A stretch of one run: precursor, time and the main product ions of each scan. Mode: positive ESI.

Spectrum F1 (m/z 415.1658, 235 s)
{153.0229, 6} {191.0372, 4} {209.0470, 27} {210.0499, 6} {227.0579, 100} {228.0626, 10} {245.0689, 92} {246.0713, 10} {263.0791, 36} {415.1634, 13}.

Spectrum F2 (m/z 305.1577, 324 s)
{103.0552, 11} {137.0150, 26} {139.0110, 11} {165.0698, 18} {179.0842, 41} {180.0929, 61} {181.0950, 9} {215.0610, 100} {216.0657, 18} {217.0589, 27}.

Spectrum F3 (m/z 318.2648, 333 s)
{103.0554, 5} {106.0859, 45} {137.0159, 17} {165.0687, 11} {179.0840, 19} {180.0939, 40} {181.0954, 5} {199.1673, 15} {215.0621, 100} {216.0665, 6}.

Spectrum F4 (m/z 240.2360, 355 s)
{95.0859, 3} {109.1012, 6} {183.1746, 14} {184.1765, 3} {240.2322, 100}.

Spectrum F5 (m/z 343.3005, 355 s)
{95.0856, 2} {109.1018, 4} {183.1747, 16} {240.2349, 100} {240.7418, 4} {241.2362, 36} {242.2385, 3}.

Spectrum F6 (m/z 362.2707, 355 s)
{126.0496, 7} {182.1894, 10} {183.1733, 15} {240.2315, 100} {241.2376, 10} {262.2152, 22} {296.1858, 8} {307.2722, 67} {337.2506, 6} {355.2612, 13}.

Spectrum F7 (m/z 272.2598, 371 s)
{104.0711, 13} {272.2588, 100}.

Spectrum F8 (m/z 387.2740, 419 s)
{136.9211, 5} {154.9297, 4} {254.2480, 12} {282.2820, 3} {341.1340, 2} {387.2719, 100}.

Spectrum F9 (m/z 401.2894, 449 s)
{281.2475, 2} {296.2950, 100} {297.2976, 23} {298.3004, 4} {399.1790, 2} {401.2868, 25}.

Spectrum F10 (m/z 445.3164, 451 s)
{142.9385, 21} {195.0576, 4} {319.2206, 4} {363.2477, 6} {364.2513, 4} {365.1489, 4} {419.1753, 4} {437.1866, 6} {443.2052, 100} {445.3141, 43}.

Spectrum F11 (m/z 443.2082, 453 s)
{142.9388, 16} {195.0622, 3} {363.2498, 5} {441.3099, 2} {443.2057, 100}.

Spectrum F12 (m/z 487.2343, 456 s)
{142.9388, 12} {365.1466, 8} {367.2805, 8} {368.2814, 3} {383.1563, 7} {401.1673, 6} {407.2721, 7} {419.1766, 17} {437.1888, 8} {487.2318, 100}.

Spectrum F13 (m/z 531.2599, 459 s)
{142.9398, 5} {411.3067, 8} {412.3125, 5} {451.3042, 6} {529.3707, 4} {531.2568, 100}.

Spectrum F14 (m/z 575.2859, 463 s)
{265.0980, 4} {455.3389, 11} {456.3407, 5} {572.3631, 4} {572.8638, 4} {575.2853, 100}.

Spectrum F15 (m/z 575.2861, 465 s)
{142.9399, 3} {455.3344, 11} {456.3414, 4} {495.3304, 4} {571.8573, 5} {572.3599, 10} {575.2833, 100}.

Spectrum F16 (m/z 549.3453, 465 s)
{333.1841, 6} {473.3437, 26} {546.3400, 5} {549.3417, 100}.

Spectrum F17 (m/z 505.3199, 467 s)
{133.0873, 6} {233.0673, 5} {333.1815, 6} {429.3149, 6} {502.3083, 7} {502.8082, 7} {503.3083, 5} {505.3163, 100}.

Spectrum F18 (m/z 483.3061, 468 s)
{104.1060, 4} {144.0789, 4} {481.2970, 6} {483.3019, 100}.

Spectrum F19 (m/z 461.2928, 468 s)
{172.9434, 6} {397.1017, 5} {458.2817, 8} {458.7795, 8} {459.3281, 16} {461.2894, 100}.

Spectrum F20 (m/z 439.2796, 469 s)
{436.7772, 10} {437.7759, 7} {439.2768, 100}.

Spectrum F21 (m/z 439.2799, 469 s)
{144.0763, 13} {436.7718, 12} {439.2746, 100}.

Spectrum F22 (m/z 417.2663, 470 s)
{136.9207, 78} {154.9294, 56} {192.8839, 24} {277.0958, 25} {281.2497, 27} {282.2794, 62} {334.1475, 27} {351.1548, 23} {415.3065, 38} {417.2643, 100}.

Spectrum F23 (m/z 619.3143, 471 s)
{239.0878, 1} {499.3626, 6} {500.3639, 2} {539.3553, 1} {617.2909, 1} {619.3101, 100}.

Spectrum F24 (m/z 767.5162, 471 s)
{767.5103, 100}.

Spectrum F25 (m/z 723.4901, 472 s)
{721.3947, 1} {723.4860, 100}.

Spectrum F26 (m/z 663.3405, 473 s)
{543.3886, 8} {544.3796, 2} {661.4163, 2} {663.3359, 100}.

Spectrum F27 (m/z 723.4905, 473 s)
{657.3035, 2} {721.4760, 2} {723.4863, 100}.

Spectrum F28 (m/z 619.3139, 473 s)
{499.3611, 13} {539.3511, 5} {619.3078, 100}.

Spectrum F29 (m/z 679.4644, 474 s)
{257.2502, 2} {679.4576, 100}.

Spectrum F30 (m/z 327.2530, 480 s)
{104.0716, 7} {327.2501, 100}.

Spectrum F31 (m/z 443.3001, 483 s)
{160.0964, 4} {441.3188, 17} {443.2966, 100}.

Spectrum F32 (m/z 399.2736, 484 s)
{283.2622, 100} {284.2699, 5} {296.2941, 3} {397.2939, 16} {399.2704, 33}.

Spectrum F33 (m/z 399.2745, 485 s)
{283.2630, 100} {284.2648, 8} {296.2940, 4} {397.2901, 23} {399.2738, 19}.

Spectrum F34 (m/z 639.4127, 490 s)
{639.4092, 100}.

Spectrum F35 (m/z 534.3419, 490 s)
{177.1077, 4} {333.1854, 4} {531.3848, 23} {531.8298, 8} {532.3887, 17} {534.3374, 100}.

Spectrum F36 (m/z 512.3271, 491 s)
{166.0890, 3} {177.1116, 3} {333.1923, 4} {385.1810, 5} {509.3193, 8} {509.8256, 7} {512.3240, 100}.

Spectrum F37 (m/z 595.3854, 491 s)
{595.3829, 100}.

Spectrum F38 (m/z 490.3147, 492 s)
{144.0765, 6} {166.0922, 3} {221.1367, 2} {333.1881, 3} {377.2141, 4} {487.3060, 4} {487.3602, 24} {487.8029, 3} {488.3649, 17} {490.3115, 100}.

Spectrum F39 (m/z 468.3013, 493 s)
{133.0864, 6} {144.0790, 4} {177.1132, 4} {385.1768, 3} {465.2908, 5} {465.7964, 5} {466.2991, 6} {468.2995, 100}.

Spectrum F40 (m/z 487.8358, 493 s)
{133.0840, 30} {177.1140, 27} {333.1860, 37} {485.3475, 100}.

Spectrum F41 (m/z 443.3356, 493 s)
{133.0849, 5} {144.0750, 4} {177.1096, 6} {333.1819, 4} {361.1836, 4} {441.3204, 24} {443.3346, 100}.

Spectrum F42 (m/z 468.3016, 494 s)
{133.0877, 5} {177.1165, 5} {333.1886, 7} {377.1592, 5} {465.3003, 14} {466.3034, 5} {468.2979, 100}.

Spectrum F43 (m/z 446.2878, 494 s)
{177.1129, 5} {233.0675, 4} {289.1620, 4} {377.2184, 5} {443.3339, 28} {443.7798, 8} {444.3381, 24} {446.2853, 100}.

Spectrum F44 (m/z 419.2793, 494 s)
{254.1935, 3} {269.1804, 3} {271.1936, 4} {289.2024, 5} {293.1346, 4} {297.2114, 4} {297.2783, 12} {298.2793, 6} {315.2193, 6} {419.2769, 100}.

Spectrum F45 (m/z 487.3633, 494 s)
{485.3457, 12} {487.3606, 100}.

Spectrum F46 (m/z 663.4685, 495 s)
{661.4489, 8} {663.4647, 100}.

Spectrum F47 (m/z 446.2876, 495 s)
{133.0877, 5} {177.1132, 5} {443.2714, 5} {443.3344, 100} {443.7720, 8} {444.2819, 5} {444.3355, 66} {446.2836, 58}.

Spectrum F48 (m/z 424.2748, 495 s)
{309.2790, 100} {339.2235, 9} {383.1837, 11} {421.7649, 15} {424.2722, 67}.

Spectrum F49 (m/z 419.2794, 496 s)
{271.1914, 6} {277.0923, 3} {293.1335, 5} {297.2099, 6} {297.2776, 6} {315.2224, 8} {333.2359, 4} {377.1664, 4} {399.2495, 4} {419.2769, 100}.

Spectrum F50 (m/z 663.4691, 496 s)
{661.4463, 5} {663.4653, 100}.

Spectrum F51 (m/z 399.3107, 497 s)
{189.0437, 2} {233.0690, 2} {277.0961, 2} {283.2633, 4} {309.2784, 29} {310.2847, 7} {310.3081, 10} {311.2921, 3} {397.2914, 13} {399.3076, 100}.

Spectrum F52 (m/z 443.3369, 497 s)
{283.2633, 1} {317.2509, 2} {385.1862, 1} {441.3184, 11} {443.3338, 100}.

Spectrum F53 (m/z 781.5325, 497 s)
{781.5273, 100}.

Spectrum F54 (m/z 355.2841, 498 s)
{309.3235, 4} {324.3255, 6} {353.2671, 6} {353.3524, 100} {355.2812, 53}.

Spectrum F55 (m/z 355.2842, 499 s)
{233.0678, 4} {251.0782, 3} {277.0896, 3} {309.3259, 3} {324.3257, 11} {325.3279, 3} {333.2131, 3} {353.2671, 7} {353.3520, 100} {355.2823, 39}.

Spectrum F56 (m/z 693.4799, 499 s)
{693.4752, 100}.

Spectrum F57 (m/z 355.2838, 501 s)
{145.0177, 3} {189.0399, 3} {207.0489, 3} {216.2285, 3} {233.0678, 3} {309.3263, 3} {324.3266, 11} {353.2681, 5} {353.3520, 57} {355.2812, 100}.

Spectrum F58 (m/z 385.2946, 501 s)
{102.0546, 12} {130.0500, 20} {142.9425, 7} {148.0599, 28} {283.2627, 6} {324.3264, 72} {325.3289, 18} {326.3289, 6} {383.1851, 5} {385.2913, 100}.

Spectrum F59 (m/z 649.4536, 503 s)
{649.4498, 100}.

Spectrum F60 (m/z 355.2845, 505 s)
{338.3452, 2} {353.2637, 7} {353.3495, 11} {355.2815, 100}.

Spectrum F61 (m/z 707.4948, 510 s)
{707.4922, 100}.

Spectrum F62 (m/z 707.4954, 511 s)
{707.4911, 100}.

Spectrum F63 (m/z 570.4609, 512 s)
{133.0867, 29} {177.1126, 14} {183.2129, 5} {215.1268, 100} {216.1327, 6} {221.1329, 8} {265.1599, 5} {283.2621, 96} {284.2664, 15} {371.2239, 6}.

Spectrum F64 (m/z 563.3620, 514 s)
{144.0775, 10} {427.2123, 13} {561.3966, 25} {563.3594, 100}.

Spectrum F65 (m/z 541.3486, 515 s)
{144.0750, 6} {166.0904, 3} {177.1115, 4} {333.1864, 5} {340.3154, 9} {377.2141, 4} {538.3358, 8} {538.8443, 3} {541.3449, 100}.

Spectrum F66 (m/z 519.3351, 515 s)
{162.9922, 3} {166.0912, 2} {177.1103, 5} {333.1891, 3} {413.2910, 2} {516.3345, 5} {516.8262, 7} {517.3707, 14} {517.8116, 3} {519.3335, 100}.

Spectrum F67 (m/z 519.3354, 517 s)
{144.0747, 4} {162.9852, 2} {177.1092, 7} {359.2125, 3} {516.3239, 6} {516.8256, 7} {517.3694, 15} {519.3315, 100}.

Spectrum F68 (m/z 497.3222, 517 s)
{133.0861, 3} {144.0755, 4} {177.1141, 3} {233.0671, 3} {333.1920, 4} {377.2145, 3} {494.3091, 5} {494.8096, 12} {495.3096, 4} {497.3191, 100}.

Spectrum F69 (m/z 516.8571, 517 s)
{144.0764, 100} {166.0873, 88} {188.1037, 88} {333.1827, 96}.

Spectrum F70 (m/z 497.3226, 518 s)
{133.0848, 3} {144.0773, 3} {166.0871, 4} {177.1126, 5} {334.1885, 3} {421.2436, 4} {494.3135, 5} {494.8121, 8} {495.3056, 4} {497.3185, 100}.

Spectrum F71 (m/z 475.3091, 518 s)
{133.0828, 3} {188.1052, 3} {311.2930, 7} {333.1869, 4} {377.2130, 5} {472.2352, 4} {472.3005, 4} {472.8016, 5} {473.3452, 16} {475.3067, 100}.

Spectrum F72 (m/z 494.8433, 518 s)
{133.0850, 100} {144.0785, 54} {277.1017, 51} {377.2153, 77}.

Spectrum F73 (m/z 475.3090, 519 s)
{133.0870, 5} {142.9419, 4} {177.1115, 4} {333.1913, 6} {472.2355, 4} {472.3058, 5} {472.8052, 9} {473.2348, 8} {473.3458, 17} {475.3048, 100}.

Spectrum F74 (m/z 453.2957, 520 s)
{177.1124, 3} {333.1859, 4} {369.2949, 6} {370.3009, 5} {428.2765, 4} {450.2856, 10} {450.7886, 13} {451.2823, 6} {453.2926, 100}.

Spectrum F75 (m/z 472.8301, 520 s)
{133.0826, 5} {142.9371, 12} {144.0760, 6} {221.1355, 5} {311.2927, 5} {333.1894, 7} {391.2801, 7} {471.2362, 100}.

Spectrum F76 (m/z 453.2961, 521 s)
{177.1100, 8} {333.1905, 7} {369.2942, 13} {370.3027, 8} {371.3119, 4} {428.2745, 6} {437.2345, 5} {450.7825, 6} {451.2862, 5} {453.2931, 100}.

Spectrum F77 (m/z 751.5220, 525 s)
{751.2855, 1} {751.5175, 100}.

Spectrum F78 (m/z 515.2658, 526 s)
{142.9389, 9} {195.0592, 3} {239.1498, 5} {395.3133, 5} {396.3247, 4} {435.3022, 7} {515.2634, 100}.

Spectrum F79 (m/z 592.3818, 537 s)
{133.0847, 6} {144.0757, 7} {188.1011, 7} {377.2143, 4} {589.3879, 6} {589.8834, 5} {590.3995, 6} {592.3794, 100}.

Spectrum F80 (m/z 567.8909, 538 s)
{133.0872, 93} {144.0765, 100} {166.0866, 49} {177.1136, 88} {371.2277, 55} {377.2151, 46} {421.2316, 44}.

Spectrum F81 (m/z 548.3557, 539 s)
{144.0765, 4} {166.0864, 2} {177.1100, 3} {188.1015, 3} {377.2149, 3} {545.3655, 3} {545.8444, 3} {546.3687, 3} {546.4079, 4} {548.3539, 100}.

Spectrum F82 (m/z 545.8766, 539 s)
{133.0857, 87} {144.0759, 100} {166.0916, 55} {177.1111, 82} {289.1649, 59} {377.2189, 52} {421.2416, 50}.

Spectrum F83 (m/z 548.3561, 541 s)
{133.0855, 7} {545.4049, 10} {545.8471, 4} {546.3521, 10} {546.4121, 6} {548.3536, 100}.

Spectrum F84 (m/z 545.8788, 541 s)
{131.0688, 74} {133.0860, 79} {177.1121, 100} {333.1864, 97}.

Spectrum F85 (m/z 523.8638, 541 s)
{133.0856, 100} {144.0746, 59} {177.1131, 46} {221.1384, 44} {289.1609, 39} {333.1897, 56} {377.2158, 59} {378.2166, 36} {421.2460, 29}.

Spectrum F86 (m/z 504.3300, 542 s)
{144.0788, 4} {177.1119, 4} {377.2188, 3} {419.2255, 3} {457.3093, 3} {501.3185, 5} {501.3678, 7} {501.8171, 6} {502.3704, 3} {504.3267, 100}.

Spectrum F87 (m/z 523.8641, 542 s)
{133.0854, 100} {144.0746, 30} {166.0883, 25} {177.1100, 48} {265.1676, 26} {289.1647, 47} {377.2143, 27}.

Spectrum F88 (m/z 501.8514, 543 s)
{133.0900, 81} {144.0761, 72} {166.0905, 46} {177.1112, 100} {188.1023, 58} {289.1538, 49} {333.1905, 57} {377.2130, 80} {479.3043, 53} {481.2628, 48}.

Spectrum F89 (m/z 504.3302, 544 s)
{144.0746, 6} {177.1109, 5} {188.1009, 3} {333.1901, 4} {421.2423, 3} {481.2642, 5} {501.3210, 4} {501.3826, 3} {501.8197, 4} {504.3277, 100}.

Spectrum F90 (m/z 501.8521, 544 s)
{133.0855, 100} {144.0759, 92} {166.0884, 47} {177.1105, 64} {188.1047, 51} {333.1932, 73} {377.2143, 40} {421.2401, 49} {457.3104, 39} {499.3582, 37}.

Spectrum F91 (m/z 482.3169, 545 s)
{133.0857, 4} {144.0773, 4} {177.1127, 4} {333.1902, 3} {375.2025, 3} {421.2434, 2} {479.3017, 3} {479.8058, 5} {480.3160, 2} {482.3126, 100}.

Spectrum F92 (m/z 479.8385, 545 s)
{133.0854, 80} {144.0738, 69} {166.0888, 65} {177.1119, 77} {221.1391, 36} {289.1594, 32} {333.1868, 100} {377.2140, 39} {457.3010, 50} {463.2457, 30}.

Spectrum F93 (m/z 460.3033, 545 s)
{333.1816, 3} {376.1944, 3} {419.2244, 3} {457.2954, 5} {457.3437, 6} {457.7942, 9} {458.2965, 3} {458.3427, 3} {460.3015, 100}.

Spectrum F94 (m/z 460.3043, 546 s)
{133.0848, 4} {144.0747, 3} {177.1098, 5} {277.0960, 3} {457.2945, 5} {457.3475, 7} {457.7932, 7} {458.2939, 3} {458.3481, 7} {460.3003, 100}.

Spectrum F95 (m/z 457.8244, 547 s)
{133.0874, 67} {144.0748, 38} {161.0620, 51} {166.0880, 44} {177.1143, 42} {189.0474, 35} {207.0577, 37} {233.0720, 100} {333.1894, 76} {377.2156, 51}.

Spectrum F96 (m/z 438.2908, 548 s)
{133.0900, 6} {207.0532, 9} {435.2818, 11} {435.7805, 12} {438.2882, 100}.

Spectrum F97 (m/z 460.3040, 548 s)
{133.0856, 8} {333.1923, 12} {457.2994, 11} {457.3521, 21} {457.7977, 17} {460.3031, 100}.

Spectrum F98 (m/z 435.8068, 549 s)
{189.0413, 73} {205.0915, 72} {207.0513, 61} {233.0683, 87} {251.0869, 66} {262.1310, 62} {277.0943, 69} {413.2625, 100} {413.7684, 59}.

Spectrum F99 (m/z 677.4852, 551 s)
{677.4814, 100}.

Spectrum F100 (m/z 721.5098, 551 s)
{721.5060, 100}.

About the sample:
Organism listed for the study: Homo sapiens
MS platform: maXis
Sample: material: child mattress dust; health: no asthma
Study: Mattress Dust
Accession: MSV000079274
